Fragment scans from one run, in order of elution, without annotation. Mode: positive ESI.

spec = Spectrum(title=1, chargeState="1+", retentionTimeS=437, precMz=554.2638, ions=[
    (177.052,25),
    (365.208,100),
    (366.211,12),
    (554.258,3)
])

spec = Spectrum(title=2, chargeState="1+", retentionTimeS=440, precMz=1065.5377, ions=[
    (350.055,8),
    (407.125,9),
    (412.156,26),
    (424.128,20),
    (434.112,7),
    (440.188,9),
    (451.115,77),
    (452.118,8),
    (595.245,100),
    (596.249,16),
    (623.276,28),
    (648.283,9),
    (666.294,99),
    (667.297,19)
])

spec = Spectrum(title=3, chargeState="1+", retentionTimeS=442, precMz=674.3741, ions=[
    (81.070,3),
    (184.073,8),
    (198.112,3),
    (220.094,3),
    (329.146,15),
    (330.152,3),
    (344.257,3),
    (385.172,20),
    (396.272,3),
    (459.262,3),
    (477.271,49),
    (478.275,8),
    (479.286,4),
    (674.375,100)
])

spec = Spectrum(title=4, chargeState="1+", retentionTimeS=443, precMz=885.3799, ions=[
    (412.156,65),
    (424.128,22),
    (451.115,75),
    (465.131,75),
    (595.245,100),
    (596.248,26),
    (609.260,82),
    (610.265,20),
    (623.277,26),
    (637.292,20),
    (666.294,91),
    (667.296,28),
    (680.309,79),
    (681.312,22)
])

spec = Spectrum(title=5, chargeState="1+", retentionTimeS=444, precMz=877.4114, ions=[
    (232.094,27),
    (364.071,26),
    (392.065,71),
    (412.154,27),
    (438.144,71),
    (448.128,90),
    (465.131,81),
    (483.206,25),
    (607.244,19),
    (609.260,78),
    (637.291,22),
    (662.299,48),
    (680.309,100),
    (681.313,22)
])

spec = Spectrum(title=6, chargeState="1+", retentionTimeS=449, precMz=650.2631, ions=[
    (86.096,8),
    (175.148,14),
    (184.073,100),
    (201.164,8),
    (229.195,10),
    (351.063,8),
    (376.035,6),
    (395.051,10),
    (403.057,6),
    (432.097,39),
    (443.089,11),
    (476.123,50),
    (477.127,6),
    (487.115,9)
])

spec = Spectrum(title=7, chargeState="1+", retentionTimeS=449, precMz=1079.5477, ions=[
    (364.071,10),
    (412.156,32),
    (421.141,10),
    (438.143,20),
    (440.188,10),
    (465.131,79),
    (466.134,9),
    (483.206,10),
    (609.260,100),
    (610.263,20),
    (637.292,30),
    (662.299,9),
    (680.309,99),
    (681.313,25)
])

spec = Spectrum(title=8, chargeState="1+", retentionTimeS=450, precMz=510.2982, ions=[
    (69.070,4),
    (157.101,4),
    (159.117,5),
    (179.143,29),
    (180.146,2),
    (182.154,5),
    (183.157,3),
    (319.226,4),
    (321.242,100),
    (322.245,11),
    (377.319,27),
    (378.323,3),
    (468.318,10),
    (469.326,3)
])

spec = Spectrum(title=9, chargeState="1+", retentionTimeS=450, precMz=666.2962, ions=[
    (322.060,9),
    (350.055,11),
    (407.125,13),
    (412.156,29),
    (424.128,25),
    (433.102,9),
    (434.111,9),
    (440.188,10),
    (451.115,100),
    (452.118,10),
    (595.245,85),
    (596.248,16),
    (623.276,24),
    (666.295,38)
])

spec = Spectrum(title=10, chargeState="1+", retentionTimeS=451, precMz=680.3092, ions=[
    (336.076,12),
    (364.071,16),
    (412.156,40),
    (421.141,15),
    (438.143,24),
    (440.188,13),
    (442.203,11),
    (447.118,12),
    (465.131,100),
    (466.133,14),
    (609.260,83),
    (610.263,16),
    (637.291,25),
    (680.309,40)
])

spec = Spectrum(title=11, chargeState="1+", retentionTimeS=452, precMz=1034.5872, ions=[
    (364.071,9),
    (412.156,28),
    (421.141,9),
    (438.143,16),
    (440.187,9),
    (442.203,7),
    (465.131,72),
    (483.206,7),
    (609.260,98),
    (610.263,15),
    (637.291,28),
    (662.299,6),
    (680.309,100),
    (681.312,16)
])

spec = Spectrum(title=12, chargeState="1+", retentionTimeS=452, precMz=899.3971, ions=[
    (364.070,11),
    (412.156,39),
    (421.141,11),
    (438.143,21),
    (440.188,13),
    (442.203,9),
    (465.131,87),
    (466.134,12),
    (609.260,100),
    (610.263,20),
    (637.291,30),
    (680.309,80),
    (681.312,18),
    (899.387,15)
])

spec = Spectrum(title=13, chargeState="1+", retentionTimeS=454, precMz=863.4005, ions=[
    (378.049,67),
    (392.066,49),
    (424.128,68),
    (434.112,98),
    (438.143,47),
    (448.128,55),
    (451.115,65),
    (465.130,43),
    (483.206,32),
    (595.245,72),
    (609.259,37),
    (648.283,49),
    (666.294,100),
    (680.310,46)
])

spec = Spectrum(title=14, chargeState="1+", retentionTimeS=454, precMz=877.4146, ions=[
    (364.071,26),
    (392.065,76),
    (412.155,29),
    (438.143,73),
    (448.127,87),
    (465.131,89),
    (483.206,26),
    (607.245,17),
    (609.260,81),
    (610.263,18),
    (637.291,22),
    (662.299,48),
    (680.309,100),
    (681.312,23)
])

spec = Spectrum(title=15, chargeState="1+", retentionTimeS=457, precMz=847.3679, ions=[
    (175.148,6),
    (201.163,13),
    (336.003,15),
    (345.016,6),
    (350.055,5),
    (392.065,100),
    (393.068,11),
    (432.096,18),
    (448.128,93),
    (449.132,17),
    (476.123,29),
    (477.125,5),
    (606.237,13),
    (650.263,7)
])

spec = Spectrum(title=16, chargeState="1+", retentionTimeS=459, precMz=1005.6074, ions=[
    (364.071,10),
    (412.156,31),
    (421.141,10),
    (438.143,19),
    (440.188,10),
    (442.203,9),
    (465.130,79),
    (466.133,9),
    (483.205,7),
    (609.260,97),
    (610.263,20),
    (637.291,28),
    (680.309,100),
    (681.312,22)
])

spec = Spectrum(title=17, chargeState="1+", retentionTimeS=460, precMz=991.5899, ions=[
    (261.221,9),
    (350.055,7),
    (407.125,9),
    (412.156,23),
    (424.128,16),
    (440.187,8),
    (451.115,65),
    (452.118,7),
    (595.245,96),
    (596.248,19),
    (623.275,26),
    (648.284,7),
    (666.294,100),
    (667.298,23)
])

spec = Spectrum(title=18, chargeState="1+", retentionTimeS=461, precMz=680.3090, ions=[
    (364.071,16),
    (412.156,43),
    (421.141,14),
    (438.143,28),
    (440.188,14),
    (447.118,12),
    (448.127,12),
    (465.131,100),
    (466.134,15),
    (483.206,12),
    (609.260,99),
    (610.263,24),
    (637.291,30),
    (680.309,49)
])

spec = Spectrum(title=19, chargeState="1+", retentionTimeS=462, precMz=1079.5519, ions=[
    (364.071,9),
    (412.156,34),
    (421.141,11),
    (438.143,19),
    (440.187,12),
    (465.131,84),
    (466.134,10),
    (483.206,9),
    (609.260,100),
    (610.263,18),
    (637.292,30),
    (662.300,10),
    (680.309,99),
    (681.313,22)
])

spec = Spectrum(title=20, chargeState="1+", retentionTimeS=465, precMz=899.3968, ions=[
    (364.071,9),
    (412.156,34),
    (421.141,11),
    (438.143,20),
    (440.188,11),
    (442.203,9),
    (465.131,77),
    (466.134,10),
    (609.260,100),
    (610.263,24),
    (637.292,26),
    (680.309,86),
    (681.312,22),
    (899.390,19)
])

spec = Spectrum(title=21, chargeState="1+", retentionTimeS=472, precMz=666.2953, ions=[
    (350.055,11),
    (398.140,10),
    (407.125,15),
    (412.156,31),
    (424.128,26),
    (433.102,10),
    (434.111,10),
    (440.187,11),
    (451.115,100),
    (452.118,13),
    (595.245,90),
    (596.248,18),
    (623.276,26),
    (666.294,42)
])

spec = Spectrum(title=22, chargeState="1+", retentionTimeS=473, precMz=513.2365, ions=[
    (69.070,1),
    (135.080,1),
    (170.153,1),
    (181.002,3),
    (321.241,2),
    (322.245,1),
    (355.223,18),
    (356.227,2),
    (396.249,1),
    (513.237,100)
])

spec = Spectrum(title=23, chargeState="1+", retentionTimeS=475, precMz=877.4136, ions=[
    (364.071,25),
    (392.065,67),
    (412.155,28),
    (438.143,72),
    (448.128,80),
    (465.131,84),
    (483.206,26),
    (607.245,19),
    (609.260,80),
    (610.263,17),
    (637.291,23),
    (662.299,48),
    (680.309,100),
    (681.312,23)
])

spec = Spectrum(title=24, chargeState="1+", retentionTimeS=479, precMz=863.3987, ions=[
    (378.050,62),
    (392.065,51),
    (424.128,72),
    (434.112,94),
    (438.143,38),
    (448.128,55),
    (451.115,88),
    (465.131,46),
    (595.245,81),
    (609.260,36),
    (648.283,49),
    (666.294,100),
    (667.297,31),
    (680.309,54)
])

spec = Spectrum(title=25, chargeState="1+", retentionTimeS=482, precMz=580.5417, ions=[
    (57.070,4),
    (69.070,6),
    (72.081,3),
    (81.070,3),
    (95.085,4),
    (127.111,5),
    (180.138,8),
    (184.169,100),
    (185.173,5),
    (380.351,5),
    (539.344,48),
    (540.348,10),
    (562.528,6),
    (580.539,96)
])

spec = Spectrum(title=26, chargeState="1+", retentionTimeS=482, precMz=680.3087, ions=[
    (364.071,15),
    (412.156,43),
    (421.140,16),
    (438.143,29),
    (440.188,13),
    (442.202,12),
    (447.118,14),
    (448.127,13),
    (465.130,99),
    (483.205,12),
    (609.259,100),
    (610.263,21),
    (637.291,32),
    (680.309,50)
])

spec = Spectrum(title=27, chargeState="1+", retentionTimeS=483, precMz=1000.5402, ions=[
    (234.953,3),
    (291.016,4),
    (305.031,4),
    (329.068,3),
    (452.276,5),
    (465.128,3),
    (487.177,7),
    (489.193,15),
    (507.203,22),
    (508.206,3),
    (521.183,3),
    (525.214,100),
    (526.217,13),
    (566.240,5)
])

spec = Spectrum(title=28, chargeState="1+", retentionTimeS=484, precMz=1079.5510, ions=[
    (364.071,10),
    (412.156,33),
    (421.141,10),
    (438.143,18),
    (440.188,9),
    (465.131,76),
    (466.134,10),
    (483.205,10),
    (609.260,99),
    (610.263,20),
    (637.292,28),
    (662.300,9),
    (680.309,100),
    (681.312,23)
])

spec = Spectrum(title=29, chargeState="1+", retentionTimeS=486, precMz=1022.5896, ions=[
    (350.055,5),
    (398.140,8),
    (407.126,7),
    (412.155,17),
    (424.128,15),
    (440.188,5),
    (451.115,61),
    (452.116,7),
    (595.245,92),
    (596.248,15),
    (623.275,26),
    (648.285,7),
    (666.294,100),
    (667.297,16)
])

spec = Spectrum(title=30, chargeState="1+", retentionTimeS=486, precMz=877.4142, ions=[
    (364.071,34),
    (392.065,75),
    (412.156,30),
    (438.143,78),
    (448.128,91),
    (465.131,94),
    (483.206,29),
    (607.245,22),
    (609.260,83),
    (610.263,20),
    (637.291,23),
    (662.300,50),
    (680.309,100),
    (681.312,30)
])

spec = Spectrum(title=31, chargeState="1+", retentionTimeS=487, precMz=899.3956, ions=[
    (364.070,12),
    (412.156,41),
    (421.141,12),
    (438.143,23),
    (440.188,13),
    (442.203,11),
    (465.130,89),
    (466.133,12),
    (609.260,100),
    (610.262,23),
    (637.291,30),
    (680.309,81),
    (681.311,22),
    (899.398,23)
])

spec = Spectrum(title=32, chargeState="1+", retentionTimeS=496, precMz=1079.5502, ions=[
    (364.070,8),
    (412.156,32),
    (421.141,9),
    (438.143,19),
    (440.189,9),
    (465.131,74),
    (466.134,9),
    (483.205,10),
    (609.260,96),
    (610.262,19),
    (637.292,27),
    (662.299,10),
    (680.309,100),
    (681.313,23)
])

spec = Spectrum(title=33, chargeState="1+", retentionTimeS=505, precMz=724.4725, ions=[
    (69.070,3),
    (306.279,3),
    (309.278,5),
    (313.139,9),
    (314.142,2),
    (346.271,22),
    (347.274,3),
    (401.192,100),
    (402.196,13),
    (724.473,17)
])

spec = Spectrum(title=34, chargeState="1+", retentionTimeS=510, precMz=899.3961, ions=[
    (398.141,13),
    (412.156,46),
    (438.143,21),
    (440.188,14),
    (465.131,84),
    (466.133,13),
    (470.202,12),
    (484.213,14),
    (609.260,100),
    (610.263,23),
    (637.292,30),
    (680.309,83),
    (681.312,22),
    (899.391,12)
])

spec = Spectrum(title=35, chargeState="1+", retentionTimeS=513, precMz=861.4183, ions=[
    (311.044,10),
    (336.075,20),
    (364.071,26),
    (392.065,44),
    (392.138,12),
    (438.144,100),
    (439.147,12),
    (448.128,83),
    (449.132,13),
    (465.131,38),
    (476.160,18),
    (499.200,21),
    (607.245,33),
    (664.315,20)
])

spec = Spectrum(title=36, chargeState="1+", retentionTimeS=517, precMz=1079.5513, ions=[
    (364.071,9),
    (412.156,33),
    (421.141,10),
    (438.143,20),
    (440.188,11),
    (465.131,81),
    (466.134,10),
    (483.205,10),
    (609.260,99),
    (610.263,17),
    (637.292,28),
    (662.300,9),
    (680.309,100),
    (681.312,23)
])

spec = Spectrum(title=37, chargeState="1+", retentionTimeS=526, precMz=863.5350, ions=[
    (330.167,10),
    (332.182,9),
    (347.193,2),
    (357.177,2),
    (386.193,2),
    (414.187,3),
    (438.143,2),
    (439.145,3),
    (449.130,2),
    (527.272,74),
    (528.275,12),
    (583.297,21),
    (584.300,4),
    (863.535,100)
])

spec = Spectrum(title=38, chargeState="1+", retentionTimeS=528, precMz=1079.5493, ions=[
    (184.073,10),
    (364.070,9),
    (412.156,33),
    (438.143,18),
    (440.188,10),
    (465.131,73),
    (466.134,10),
    (483.205,10),
    (609.260,96),
    (610.263,18),
    (637.292,27),
    (662.299,9),
    (680.309,100),
    (681.313,22)
])

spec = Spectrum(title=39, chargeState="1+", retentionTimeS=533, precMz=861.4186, ions=[
    (336.076,23),
    (364.071,27),
    (392.066,31),
    (392.139,13),
    (420.096,11),
    (438.144,100),
    (439.147,12),
    (448.128,68),
    (449.133,11),
    (465.131,45),
    (476.159,18),
    (499.201,25),
    (607.245,40),
    (664.315,18)
])

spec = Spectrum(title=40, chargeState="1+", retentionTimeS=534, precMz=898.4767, ions=[
    (398.140,74),
    (412.157,80),
    (470.198,77),
    (484.214,77),
    (487.200,37),
    (488.208,50),
    (501.217,37),
    (502.224,49),
    (511.224,33),
    (525.239,33),
    (683.296,34),
    (827.426,88),
    (855.458,33),
    (898.474,100)
])

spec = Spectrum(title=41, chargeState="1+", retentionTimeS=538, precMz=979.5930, ions=[
    (203.052,1),
    (259.078,1),
    (306.278,2),
    (347.094,2),
    (365.104,5),
    (421.130,3),
    (537.302,31),
    (538.306,5),
    (699.353,41),
    (700.356,8),
    (817.540,5),
    (818.544,1),
    (979.593,100)
])

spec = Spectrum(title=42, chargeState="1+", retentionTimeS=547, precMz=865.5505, ions=[
    (81.070,1),
    (191.079,1),
    (330.167,9),
    (332.182,8),
    (347.193,3),
    (357.177,3),
    (386.193,2),
    (414.188,3),
    (527.272,68),
    (528.275,12),
    (583.297,19),
    (584.300,4),
    (865.551,100)
])

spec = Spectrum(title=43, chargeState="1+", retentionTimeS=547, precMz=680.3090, ions=[
    (270.042,10),
    (364.071,14),
    (412.156,39),
    (421.141,14),
    (438.143,22),
    (440.188,13),
    (442.203,10),
    (447.118,15),
    (465.131,100),
    (466.134,12),
    (609.260,92),
    (610.263,18),
    (637.291,27),
    (680.309,45)
])

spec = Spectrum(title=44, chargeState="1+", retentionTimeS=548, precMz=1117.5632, ions=[
    (412.156,68),
    (430.167,20),
    (465.130,16),
    (484.213,73),
    (501.217,24),
    (502.223,50),
    (525.240,31),
    (697.312,18),
    (769.384,19),
    (841.440,49),
    (898.475,29),
    (912.491,92),
    (913.495,30),
    (1117.560,100)
])

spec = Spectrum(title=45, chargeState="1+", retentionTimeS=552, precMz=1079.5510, ions=[
    (184.073,10),
    (364.071,9),
    (412.156,33),
    (421.141,11),
    (438.143,18),
    (440.188,10),
    (465.131,76),
    (483.206,11),
    (609.260,97),
    (610.262,17),
    (637.292,27),
    (662.299,10),
    (680.309,100),
    (681.312,23)
])

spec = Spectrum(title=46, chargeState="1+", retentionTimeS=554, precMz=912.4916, ions=[
    (410.140,26),
    (412.156,91),
    (430.167,36),
    (483.206,17),
    (484.213,100),
    (485.219,22),
    (501.216,53),
    (502.224,72),
    (525.240,28),
    (697.311,21),
    (841.441,63),
    (842.444,25),
    (869.473,21),
    (912.491,75)
])

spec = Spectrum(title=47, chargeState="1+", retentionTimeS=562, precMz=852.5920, ions=[
    (69.070,2),
    (81.070,4),
    (93.070,2),
    (95.085,4),
    (109.101,3),
    (220.094,47),
    (221.097,3),
    (319.223,14),
    (337.273,2),
    (375.249,5),
    (513.302,3),
    (655.488,100),
    (656.492,23),
    (852.592,43)
])

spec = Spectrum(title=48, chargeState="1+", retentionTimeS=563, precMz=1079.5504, ions=[
    (184.073,11),
    (364.071,10),
    (412.156,32),
    (421.141,9),
    (438.143,20),
    (440.188,11),
    (465.131,75),
    (483.205,10),
    (609.260,98),
    (610.263,18),
    (637.292,26),
    (662.298,9),
    (680.309,100),
    (681.312,21)
])

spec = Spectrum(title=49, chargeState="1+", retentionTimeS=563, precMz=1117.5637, ions=[
    (412.156,66),
    (430.167,20),
    (484.213,69),
    (501.216,25),
    (502.223,47),
    (525.239,33),
    (697.312,20),
    (769.382,21),
    (841.440,44),
    (842.443,15),
    (869.474,17),
    (912.492,100),
    (913.494,31),
    (1117.561,89)
])

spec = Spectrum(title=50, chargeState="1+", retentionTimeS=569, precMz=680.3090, ions=[
    (364.071,14),
    (412.156,38),
    (421.141,14),
    (438.143,25),
    (440.188,13),
    (442.203,10),
    (447.118,12),
    (448.127,10),
    (465.131,100),
    (466.133,12),
    (609.260,93),
    (610.263,21),
    (637.291,28),
    (680.310,43)
])

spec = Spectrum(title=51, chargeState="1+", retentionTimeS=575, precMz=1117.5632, ions=[
    (412.156,67),
    (430.167,22),
    (465.131,16),
    (484.213,75),
    (501.216,25),
    (502.224,52),
    (525.240,33),
    (697.312,22),
    (769.383,23),
    (841.440,51),
    (869.473,16),
    (912.492,100),
    (913.494,31),
    (1117.562,75)
])

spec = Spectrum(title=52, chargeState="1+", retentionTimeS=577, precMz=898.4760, ions=[
    (398.140,73),
    (412.157,75),
    (470.198,79),
    (484.214,84),
    (487.201,34),
    (488.208,48),
    (501.217,34),
    (502.224,49),
    (511.225,33),
    (525.240,32),
    (683.297,36),
    (827.427,89),
    (828.430,32),
    (898.474,100)
])

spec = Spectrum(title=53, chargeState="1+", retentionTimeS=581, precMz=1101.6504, ions=[
    (85.027,2),
    (97.027,2),
    (198.112,2),
    (347.093,5),
    (497.306,2),
    (509.146,5),
    (521.307,4),
    (567.187,4),
    (703.298,3),
    (777.545,2),
    (821.410,10),
    (845.409,20),
    (846.412,3),
    (1101.651,100)
])

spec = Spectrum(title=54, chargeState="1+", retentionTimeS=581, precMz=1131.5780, ions=[
    (412.156,65),
    (430.166,23),
    (465.130,25),
    (484.213,80),
    (501.216,27),
    (502.224,55),
    (525.240,39),
    (697.311,29),
    (769.383,29),
    (841.440,57),
    (869.472,23),
    (912.491,100),
    (913.494,24),
    (1131.577,84)
])

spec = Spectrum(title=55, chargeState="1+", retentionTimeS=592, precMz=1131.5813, ions=[
    (412.156,70),
    (430.166,22),
    (465.130,27),
    (484.213,74),
    (501.216,22),
    (502.223,46),
    (525.240,33),
    (697.311,22),
    (769.383,22),
    (841.440,50),
    (869.473,18),
    (912.491,100),
    (913.494,30),
    (1131.577,88)
])

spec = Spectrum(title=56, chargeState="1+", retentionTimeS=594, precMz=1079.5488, ions=[
    (412.156,35),
    (421.141,9),
    (438.143,18),
    (440.188,11),
    (448.128,8),
    (465.131,72),
    (483.206,13),
    (609.260,100),
    (610.263,18),
    (637.292,31),
    (662.300,10),
    (680.309,94),
    (681.313,22),
    (882.445,10)
])

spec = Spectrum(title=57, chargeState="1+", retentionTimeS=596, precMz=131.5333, ions=[
    (70.002,10),
    (86.096,39),
    (87.004,7),
    (88.004,68),
    (89.002,14),
    (97.009,35),
    (98.007,9),
    (100.012,7),
    (110.020,8),
    (111.020,100),
    (112.018,25),
    (113.963,4),
    (115.964,13),
    (120.025,7)
])

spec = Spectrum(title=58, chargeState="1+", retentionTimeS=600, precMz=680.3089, ions=[
    (336.075,10),
    (364.071,13),
    (412.156,33),
    (421.141,12),
    (438.143,21),
    (440.187,12),
    (442.202,10),
    (447.118,10),
    (465.131,100),
    (466.134,13),
    (609.260,79),
    (610.263,19),
    (637.291,23),
    (680.309,38)
])

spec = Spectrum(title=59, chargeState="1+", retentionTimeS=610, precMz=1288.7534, ions=[
    (391.068,19),
    (412.156,36),
    (428.151,17),
    (465.130,61),
    (552.201,20),
    (579.226,24),
    (609.259,66),
    (623.251,34),
    (637.291,19),
    (680.308,67),
    (763.443,16),
    (811.407,100),
    (812.410,23),
    (1091.646,39)
])

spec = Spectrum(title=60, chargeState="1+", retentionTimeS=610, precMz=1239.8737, ions=[
    (105.070,3),
    (147.116,2),
    (163.036,6),
    (303.229,5),
    (351.192,4),
    (491.384,23),
    (492.387,4),
    (631.431,100),
    (632.434,21)
])

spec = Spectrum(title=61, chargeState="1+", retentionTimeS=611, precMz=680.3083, ions=[
    (336.076,9),
    (364.071,13),
    (412.156,37),
    (421.141,14),
    (438.143,22),
    (440.188,12),
    (442.203,10),
    (453.183,9),
    (465.131,100),
    (466.133,13),
    (609.260,72),
    (610.263,15),
    (637.292,21),
    (680.309,29)
])

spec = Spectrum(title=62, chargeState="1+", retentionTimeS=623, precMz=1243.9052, ions=[
    (163.036,3),
    (493.400,34),
    (494.403,5),
    (633.446,100),
    (634.450,20)
])

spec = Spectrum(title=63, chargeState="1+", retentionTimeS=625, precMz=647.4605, ions=[
    (70.042,1),
    (81.070,1),
    (177.052,11),
    (492.387,1),
    (493.400,20),
    (494.404,4),
    (647.462,100)
])

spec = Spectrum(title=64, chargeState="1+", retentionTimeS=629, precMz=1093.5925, ions=[
    (412.156,41),
    (438.142,62),
    (465.131,65),
    (467.213,28),
    (484.214,31),
    (499.200,27),
    (607.244,35),
    (609.260,35),
    (623.252,43),
    (664.302,28),
    (680.309,55),
    (878.486,75),
    (896.497,100),
    (897.495,31)
])

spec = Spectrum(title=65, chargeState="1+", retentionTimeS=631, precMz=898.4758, ions=[
    (398.140,68),
    (412.157,74),
    (470.197,68),
    (484.213,86),
    (485.219,31),
    (487.200,28),
    (488.209,44),
    (501.217,29),
    (502.224,49),
    (511.224,31),
    (525.240,37),
    (827.428,83),
    (855.456,27),
    (898.477,100)
])

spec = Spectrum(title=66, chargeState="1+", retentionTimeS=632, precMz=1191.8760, ions=[
    (105.070,5),
    (147.116,3),
    (163.036,8),
    (351.192,5),
    (467.385,28),
    (468.389,4),
    (607.432,100),
    (608.435,17)
])

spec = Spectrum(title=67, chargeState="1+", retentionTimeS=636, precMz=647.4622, ions=[
    (81.070,2),
    (95.085,1),
    (105.070,1),
    (119.085,1),
    (133.101,1),
    (177.052,18),
    (189.163,1),
    (218.078,1),
    (305.245,2),
    (365.208,10),
    (366.210,1),
    (493.400,33),
    (494.404,6),
    (647.462,100)
])

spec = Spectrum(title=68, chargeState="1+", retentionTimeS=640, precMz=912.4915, ions=[
    (410.140,26),
    (412.156,92),
    (430.166,31),
    (484.213,100),
    (485.219,18),
    (501.216,44),
    (502.223,71),
    (525.239,25),
    (697.311,21),
    (769.383,17),
    (841.441,78),
    (842.443,23),
    (869.473,26),
    (912.491,87)
])

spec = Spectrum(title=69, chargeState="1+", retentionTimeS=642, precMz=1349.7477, ions=[
    (398.140,8),
    (412.156,15),
    (470.197,8),
    (484.213,19),
    (488.208,7),
    (502.224,14),
    (525.240,10),
    (683.296,7),
    (755.366,8),
    (827.427,11),
    (841.441,8),
    (898.474,11),
    (912.490,5),
    (1349.749,100)
])

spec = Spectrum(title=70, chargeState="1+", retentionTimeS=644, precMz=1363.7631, ions=[
    (236.089,9),
    (380.218,10),
    (412.156,26),
    (430.166,8),
    (484.213,27),
    (502.223,20),
    (525.240,15),
    (697.311,12),
    (769.383,16),
    (841.440,26),
    (842.441,8),
    (912.491,23),
    (935.481,13),
    (1363.764,100)
])

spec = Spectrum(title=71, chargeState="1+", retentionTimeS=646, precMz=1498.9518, ions=[
    (412.156,48),
    (430.166,17),
    (484.213,62),
    (485.218,18),
    (501.216,21),
    (502.223,44),
    (525.239,31),
    (697.311,20),
    (769.383,18),
    (841.440,46),
    (842.443,26),
    (869.472,16),
    (912.491,100),
    (913.494,59)
])

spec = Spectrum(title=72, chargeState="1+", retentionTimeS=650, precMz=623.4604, ions=[
    (177.052,15),
    (218.078,1),
    (455.198,1),
    (468.386,1),
    (469.400,20),
    (470.404,3),
    (623.462,100)
])

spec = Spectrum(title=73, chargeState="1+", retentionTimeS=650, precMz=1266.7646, ions=[
    (243.083,16),
    (412.156,40),
    (438.143,20),
    (465.131,82),
    (552.202,20),
    (609.260,99),
    (610.264,20),
    (623.251,40),
    (637.292,31),
    (680.309,65),
    (681.312,19),
    (837.478,21),
    (1069.663,100),
    (1070.664,37)
])

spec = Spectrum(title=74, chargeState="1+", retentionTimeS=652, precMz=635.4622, ions=[
    (163.036,8),
    (495.416,33),
    (496.419,6),
    (635.462,100)
])

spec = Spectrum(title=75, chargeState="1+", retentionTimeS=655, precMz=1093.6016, ions=[
    (364.071,24),
    (412.156,44),
    (438.141,71),
    (465.130,100),
    (467.211,34),
    (483.208,25),
    (484.214,29),
    (499.201,24),
    (607.242,41),
    (609.263,51),
    (680.309,41),
    (825.452,22),
    (878.488,55),
    (896.497,53)
])

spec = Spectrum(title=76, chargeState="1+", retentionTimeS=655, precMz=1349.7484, ions=[
    (398.140,5),
    (412.157,11),
    (470.198,5),
    (484.214,12),
    (488.209,4),
    (502.224,9),
    (525.240,6),
    (755.368,4),
    (827.428,7),
    (841.444,4),
    (855.456,4),
    (898.476,10),
    (912.491,6),
    (1349.750,100)
])

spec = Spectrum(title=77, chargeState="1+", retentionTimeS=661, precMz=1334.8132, ions=[
    (418.216,5),
    (454.252,8),
    (472.263,31),
    (579.299,14),
    (593.315,5),
    (739.423,21),
    (740.425,4),
    (793.471,5),
    (811.481,45),
    (812.485,10),
    (865.528,4),
    (883.537,52),
    (884.539,11),
    (1334.810,100)
])

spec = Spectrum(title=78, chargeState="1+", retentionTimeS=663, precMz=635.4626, ions=[
    (69.981,3),
    (81.070,2),
    (95.085,2),
    (163.036,9),
    (337.273,5),
    (495.416,39),
    (496.420,7),
    (523.295,1),
    (635.462,100)
])

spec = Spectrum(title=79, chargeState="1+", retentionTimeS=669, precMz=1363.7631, ions=[
    (236.089,9),
    (380.218,11),
    (412.156,29),
    (430.166,9),
    (484.213,35),
    (502.224,22),
    (525.240,18),
    (697.311,13),
    (769.385,18),
    (841.441,28),
    (869.472,9),
    (912.491,22),
    (935.480,13),
    (1363.765,100)
])

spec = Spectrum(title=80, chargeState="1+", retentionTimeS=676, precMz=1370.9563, ions=[
    (383.140,12),
    (439.202,36),
    (440.205,10),
    (495.264,100),
    (496.268,33),
    (497.271,4),
    (551.327,67),
    (552.331,24),
    (607.389,52),
    (608.393,21),
    (663.451,66),
    (664.455,30),
    (665.458,6),
    (708.508,8)
])

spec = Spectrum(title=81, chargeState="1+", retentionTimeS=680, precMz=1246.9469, ions=[
    (584.500,100),
    (585.503,16),
    (685.432,24),
    (686.436,4),
    (726.460,2)
])

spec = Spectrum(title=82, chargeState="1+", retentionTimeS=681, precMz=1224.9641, ions=[
    (282.278,8),
    (306.278,100),
    (307.283,8),
    (324.289,35),
    (383.139,12),
    (439.202,28),
    (495.265,59),
    (496.268,8),
    (551.327,28),
    (552.331,5),
    (607.389,24),
    (608.393,4),
    (663.451,18),
    (664.456,4)
])

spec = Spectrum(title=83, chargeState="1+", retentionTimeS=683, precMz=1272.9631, ions=[
    (610.515,100),
    (611.518,18),
    (685.432,19),
    (686.435,4)
])

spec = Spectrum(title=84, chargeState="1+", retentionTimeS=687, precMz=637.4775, ions=[
    (163.036,9),
    (497.431,34),
    (498.435,6),
    (637.478,100)
])

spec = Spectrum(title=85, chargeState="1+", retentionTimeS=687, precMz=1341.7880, ions=[
    (412.156,29),
    (430.166,12),
    (484.213,39),
    (501.217,18),
    (502.223,27),
    (525.240,20),
    (697.312,15),
    (769.382,16),
    (841.440,41),
    (842.443,9),
    (869.474,12),
    (894.481,10),
    (912.491,100),
    (913.495,25)
])

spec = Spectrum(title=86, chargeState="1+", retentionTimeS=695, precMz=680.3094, ions=[
    (364.069,14),
    (412.156,38),
    (438.143,16),
    (439.201,20),
    (440.185,16),
    (465.130,100),
    (466.134,15),
    (495.265,37),
    (551.327,16),
    (607.386,13),
    (609.259,69),
    (610.266,14),
    (637.290,21),
    (680.310,22)
])

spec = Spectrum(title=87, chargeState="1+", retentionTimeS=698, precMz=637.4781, ions=[
    (60.045,1),
    (67.054,1),
    (81.070,2),
    (95.085,1),
    (163.036,11),
    (262.252,1),
    (337.274,1),
    (339.290,1),
    (497.432,41),
    (498.433,9),
    (531.679,1),
    (552.067,1),
    (618.576,1),
    (637.478,100)
])

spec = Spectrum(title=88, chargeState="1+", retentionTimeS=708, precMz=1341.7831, ions=[
    (410.139,7),
    (412.156,31),
    (430.166,10),
    (484.213,38),
    (501.216,18),
    (502.223,22),
    (525.240,16),
    (697.311,11),
    (769.384,10),
    (841.440,35),
    (869.472,11),
    (894.480,11),
    (912.491,100),
    (913.494,22)
])

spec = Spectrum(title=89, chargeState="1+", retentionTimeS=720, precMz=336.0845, ions=[
    (169.974,4),
    (187.985,9),
    (211.001,10),
    (215.979,4),
    (229.959,100),
    (230.963,5),
    (233.990,15),
    (238.996,31),
    (257.006,10),
    (280.022,9),
    (290.053,7),
    (295.058,20),
    (313.069,42),
    (336.084,42)
])

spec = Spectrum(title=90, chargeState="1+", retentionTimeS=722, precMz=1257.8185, ions=[
    (347.093,2),
    (537.302,35),
    (538.306,3),
    (699.353,51),
    (700.357,7),
    (815.524,3),
    (977.577,20),
    (978.581,4),
    (1095.765,3),
    (1257.819,100)
])

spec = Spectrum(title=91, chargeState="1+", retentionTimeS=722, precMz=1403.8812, ions=[
    (347.094,6),
    (509.146,7),
    (519.291,4),
    (521.306,4),
    (567.187,6),
    (799.529,3),
    (843.394,11),
    (844.398,3),
    (845.409,21),
    (846.412,4),
    (1079.767,2),
    (1123.635,19),
    (1124.636,5),
    (1403.880,100)
])

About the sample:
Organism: Alternaria
Acquired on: Q Exactive
Extract: ethyl acetate
Method: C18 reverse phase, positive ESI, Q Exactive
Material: fungal culture extract
Time: 3 weeks
Project: Chemical and Genetic Fungal Diversity
